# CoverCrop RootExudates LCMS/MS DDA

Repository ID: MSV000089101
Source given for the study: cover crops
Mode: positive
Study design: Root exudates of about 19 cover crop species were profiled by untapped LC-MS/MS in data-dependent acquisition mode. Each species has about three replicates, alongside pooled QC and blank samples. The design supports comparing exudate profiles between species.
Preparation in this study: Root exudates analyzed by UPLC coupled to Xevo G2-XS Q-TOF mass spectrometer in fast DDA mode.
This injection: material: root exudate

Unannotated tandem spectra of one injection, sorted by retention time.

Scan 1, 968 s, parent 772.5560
strong (>30%): 772.554
medium (5-30%): 416.020 578.496 688.026

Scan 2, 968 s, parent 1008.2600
strong (>30%): 1008.248
medium (5-30%): 236.147 843.519 901.575 921.913
weak (<5%): 460.975 464.212 974.603 990.642

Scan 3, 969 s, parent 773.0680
strong (>30%): 773.061
medium (5-30%): 248.179 481.158 631.920 647.366 757.983

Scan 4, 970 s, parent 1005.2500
strong (>30%): 1005.249
medium (5-30%): 247.094
weak (<5%): 380.149 767.991 865.415

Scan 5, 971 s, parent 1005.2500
strong (>30%): 1005.241
medium (5-30%): 587.538 764.013 989.219
weak (<5%): 517.338 547.379 681.320 790.571 922.843

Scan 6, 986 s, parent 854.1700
strong (>30%): 854.169
medium (5-30%): 638.012 801.433

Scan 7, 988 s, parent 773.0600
strong (>30%): 773.053
medium (5-30%): 183.206 240.997 297.286 440.819 514.317 543.154 554.070 628.271 648.578 661.076

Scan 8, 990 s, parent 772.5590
strong (>30%): 772.566
weak (<5%): 90.981 226.963 227.981 297.258 347.965 416.976 430.921 501.984 550.852 568.990 569.438 583.984 690.948 733.878 755.474 770.110

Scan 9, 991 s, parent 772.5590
strong (>30%): 772.565
weak (<5%): 315.008 356.072 363.934 431.924 448.004 578.937 699.240 727.113

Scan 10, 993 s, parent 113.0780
strong (>30%): 84.080 89.937
medium (5-30%): 58.068 83.058 86.933 89.925 97.080 99.957 102.953

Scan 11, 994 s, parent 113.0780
strong (>30%): 63.931 70.065 83.067 84.068 84.080 84.085 95.065 97.082 98.087
medium (5-30%): 58.065 101.956

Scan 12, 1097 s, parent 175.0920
strong (>30%): 72.989 116.981
medium (5-30%): 72.939 78.996 88.980 88.987 92.901 92.906 106.997 121.088 130.014
